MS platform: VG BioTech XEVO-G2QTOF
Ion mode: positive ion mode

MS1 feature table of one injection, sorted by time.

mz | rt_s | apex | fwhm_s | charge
99.512 | 768 | 6.7e2 | 3 | -
110.521 | 768 | 4.0e2 | 2 | -
180.007 | 768 | 3.6e2 | 1 | -
196.996 | 768 | 3.0e2 | 2 | -
236.955 | 768 | 2.8e2 | 1 | -
132.531 | 768 | 6.8e2 | 3 | -
284.911 | 768 | 6.2e2 | 1 | -
304.890 | 768 | 3.4e2 | 0 | -
127.967 | 768 | 3.2e2 | 1 | -
334.908 | 768 | 3.0e2 | 1 | -
113.102 | 768 | 4.8e2 | 2 | -
89.008 | 768 | 4.5e2 | 1 | -
226.016 | 768 | 2.9e2 | 2 | -
252.858 | 768 | 2.9e2 | 1 | -
258.914 | 768 | 2.8e2 | 2 | -
144.986 | 768 | 6.1e2 | 1 | -
154.990 | 768 | 5.5e2 | 3 | -
231.974 | 768 | 4.1e2 | 2 | -
147.951 | 768 | 3.6e2 | 1 | -
100.509 | 768 | 3.4e2 | 1 | -
282.914 | 768 | 2.9e2 | 1 | -
176.953 | 768 | 5.6e2 | 2 | -
169.975 | 768 | 4.7e2 | 2 | -
113.963 | 768 | 3.6e2 | 2 | -
99.968 | 768 | 4.8e2 | 1 | -
113.518 | 768 | 4.4e2 | 1 | -
243.887 | 768 | 3.4e2 | 0 | -
182.018 | 768 | 3.6e2 | 1 | -
313.908 | 769 | 3.5e2 | 1 | -
138.978 | 769 | 3.4e2 | 1 | -
125.986 | 769 | 5.6e2 | 2 | -
165.987 | 769 | 3.3e2 | 1 | -
81.520 | 769 | 4.1e2 | 2 | -
256.916 | 769 | 5.0e2 | 6 | -
179.996 | 769 | 4.2e2 | 1 | -
302.892 | 769 | 2.7e2 | 1 | -
160.981 | 769 | 4.2e2 | 1 | -
125.964 | 769 | 3.2e2 | 2 | -
163.036 | 769 | 3.2e2 | 1 | -
242.983 | 769 | 3.0e2 | 0 | -
92.500 | 769 | 2.9e2 | 1 | -
183.962 | 769 | 2.9e2 | 3 | -
125.982 | 769 | 3.1e2 | 1 | -
341.900 | 770 | 2.7e2 | 1 | -
165.985 | 770 | 5.4e2 | 1 | -
140.951 | 770 | 3.0e2 | 3 | -
284.909 | 770 | 3.9e2 | 2 | -
187.980 | 770 | 2.7e2 | 1 | -
148.061 | 770 | 3.2e2 | 1 | -
258.911 | 770 | 2.9e2 | 2 | -
109.522 | 771 | 3.6e2 | 2 | -
154.992 | 771 | 4.2e2 | 1 | -
144.980 | 771 | 2.7e2 | 1 | -
91.499 | 772 | 4.2e2 | 1 | -
140.954 | 772 | 4.0e2 | 1 | -
196.995 | 772 | 3.2e2 | 2 | -
183.959 | 772 | 2.9e2 | 1 | -
108.960 | 773 | 2.9e2 | 1 | -
89.506 | 773 | 6.8e2 | 2 | -
113.964 | 773 | 5.4e2 | 1 | -
178.989 | 773 | 5.4e2 | 1 | -
125.965 | 773 | 3.5e2 | 1 | -
158.002 | 773 | 4.6e2 | 3 | -
130.968 | 773 | 4.0e2 | 2 | -
176.953 | 773 | 4.1e2 | 1 | -
108.963 | 773 | 3.6e2 | 1 | -
256.921 | 774 | 4.0e2 | 1 | -
241.885 | 774 | 4.6e2 | 1 | -
258.910 | 774 | 3.7e2 | 1 | 1
147.932 | 775 | 2.7e2 | 1 | -
253.905 | 775 | 3.3e2 | 1 | -
130.968 | 775 | 3.9e2 | 1 | -
242.882 | 775 | 3.1e2 | 1 | -
199.972 | 775 | 2.7e2 | 1 | -
284.911 | 775 | 5.7e2 | 2 | -
160.982 | 775 | 4.1e2 | 3 | -
249.915 | 775 | 4.0e2 | 3 | -
149.931 | 775 | 3.4e2 | 1 | -
147.929 | 775 | 3.1e2 | 1 | -
126.974 | 775 | 6.1e2 | 1 | -
253.910 | 775 | 4.9e2 | 1 | -
256.917 | 775 | 7.0e2 | 2 | -
255.914 | 775 | 2.7e2 | 1 | -
354.840 | 775 | 4.8e2 | 2 | -
130.965 | 775 | 4.7e2 | 3 | -
213.887 | 775 | 3.1e2 | 2 | -
258.887 | 776 | 4.5e2 | 2 | -
341.809 | 776 | 3.4e2 | 2 | -
242.885 | 776 | 3.6e2 | 0 | -
89.511 | 776 | 2.7e2 | 1 | -
249.911 | 776 | 3.5e2 | 1 | -
284.909 | 776 | 3.2e2 | 1 | -
147.931 | 777 | 2.7e2 | 1 | -
125.961 | 777 | 3.3e2 | 1 | -
186.978 | 777 | 3.0e2 | 1 | -
140.952 | 777 | 2.7e2 | 1 | -
158.003 | 777 | 3.9e2 | 2 | -
190.958 | 777 | 3.0e2 | 2 | -
171.994 | 777 | 6.2e2 | 1 | -
90.506 | 777 | 5.3e2 | 2 | -
109.022 | 777 | 4.0e2 | 1 | -
186.983 | 777 | 4.9e2 | 5 | -
274.860 | 777 | 2.7e2 | 1 | -
113.016 | 777 | 3.9e2 | 1 | -
258.887 | 777 | 3.0e2 | 1 | -
144.982 | 778 | 5.8e2 | 2 | -
274.852 | 778 | 2.9e2 | 1 | -
178.987 | 778 | 3.8e2 | 1 | -
156.990 | 778 | 3.7e2 | 3 | -
186.980 | 778 | 3.6e2 | 1 | -
143.960 | 778 | 2.9e2 | 1 | -
91.503 | 778 | 3.2e2 | 0 | -
137.989 | 778 | 3.3e2 | 3 | -
183.986 | 778 | 2.9e2 | 1 | -
283.906 | 778 | 2.8e2 | 1 | -
111.523 | 778 | 4.3e2 | 1 | -
141.984 | 778 | 3.5e2 | 3 | -
202.953 | 778 | 3.3e2 | 1 | -
140.995 | 778 | 4.0e2 | 1 | -
242.885 | 778 | 3.6e2 | 4 | -
137.963 | 778 | 2.9e2 | 3 | -
169.964 | 778 | 4.5e2 | 3 | -
111.521 | 778 | 3.9e2 | 3 | -
242.987 | 779 | 2.9e2 | 3 | -
153.011 | 779 | 2.7e2 | 2 | -
181.977 | 779 | 3.1e2 | 2 | -
172.957 | 780 | 2.7e2 | 1 | -
142.957 | 781 | 2.9e2 | 2 | -
180.989 | 781 | 2.8e2 | 1 | -
141.981 | 781 | 3.6e2 | 1 | -
109.021 | 781 | 3.5e2 | 2 | -
98.511 | 781 | 4.8e2 | 5 | -
183.986 | 781 | 4.0e2 | 3 | -
156.966 | 781 | 3.4e2 | 3 | -
137.986 | 781 | 2.7e2 | 4 | -
181.979 | 781 | 3.3e2 | 1 | -
144.982 | 781 | 3.3e2 | 4 | -
180.986 | 781 | 3.4e2 | 2 | -
143.961 | 781 | 3.3e2 | 2 | -
223.987 | 782 | 2.9e2 | 1 | -
140.951 | 782 | 3.0e2 | 0 | -
158.000 | 782 | 4.1e2 | 1 | -
199.988 | 782 | 6.4e2 | 2 | -
223.991 | 782 | 3.2e2 | 1 | -
149.989 | 783 | 3.0e2 | 2 | -
156.965 | 783 | 3.7e2 | 1 | -
181.977 | 783 | 2.9e2 | 0 | -
111.984 | 783 | 3.7e2 | 3 | -
140.953 | 783 | 3.3e2 | 1 | -
147.970 | 783 | 3.1e2 | 1 | -
183.989 | 783 | 3.8e2 | 1 | -
126.967 | 783 | 2.7e2 | 1 | -
156.968 | 784 | 4.9e2 | 1 | -
139.963 | 784 | 4.3e2 | 1 | -
182.965 | 784 | 4.5e2 | 1 | -
167.997 | 784 | 2.8e2 | 1 | -
182.955 | 785 | 2.7e2 | 1 | -
241.881 | 785 | 5.0e2 | 1 | -
98.511 | 785 | 4.4e2 | 5 | -
181.977 | 785 | 3.0e2 | 0 | -
126.971 | 785 | 5.6e2 | 3 | -
258.887 | 785 | 3.8e2 | 2 | -
111.521 | 785 | 3.0e2 | 1 | -
142.960 | 786 | 4.1e2 | 5 | -
223.988 | 786 | 3.4e2 | 3 | -
172.957 | 786 | 3.3e2 | 5 | -
111.982 | 786 | 3.1e2 | 1 | -
169.964 | 786 | 4.7e2 | 3 | -
241.882 | 786 | 3.4e2 | 2 | -
180.991 | 786 | 2.9e2 | 2 | -
156.965 | 787 | 6.1e2 | 2 | -
111.984 | 787 | 3.6e2 | 2 | -
159.964 | 787 | 5.5e2 | 4 | -
199.985 | 788 | 4.1e2 | 1 | -
182.961 | 788 | 4.6e2 | 2 | -
90.505 | 788 | 2.8e2 | 1 | -
241.884 | 788 | 4.1e2 | 1 | -
202.954 | 788 | 5.3e2 | 1 | -
139.963 | 788 | 4.7e2 | 1 | -
114.968 | 789 | 2.7e2 | 2 | -
193.929 | 789 | 3.0e2 | 3 | -
199.989 | 789 | 5.3e2 | 3 | -
154.967 | 789 | 5.6e2 | 7 | -
169.961 | 789 | 3.0e2 | 1 | -
202.950 | 789 | 4.9e2 | 4 | -
159.969 | 789 | 3.9e2 | 2 | -
145.928 | 790 | 3.1e2 | 0 | -
159.960 | 790 | 3.6e2 | 2 | -
182.960 | 790 | 4.0e2 | 1 | -
169.965 | 790 | 3.4e2 | 1 | 2
139.960 | 790 | 3.0e2 | 2 | -
195.993 | 790 | 3.5e2 | 4 | -
180.990 | 790 | 3.2e2 | 1 | -
184.963 | 790 | 3.0e2 | 0 | -
182.961 | 790 | 5.2e2 | 4 | -
183.984 | 791 | 3.3e2 | 1 | -
126.973 | 791 | 2.8e2 | 2 | -
241.884 | 791 | 3.7e2 | 2 | -
199.988 | 791 | 6.1e2 | 1 | -
154.971 | 792 | 3.3e2 | 1 | -
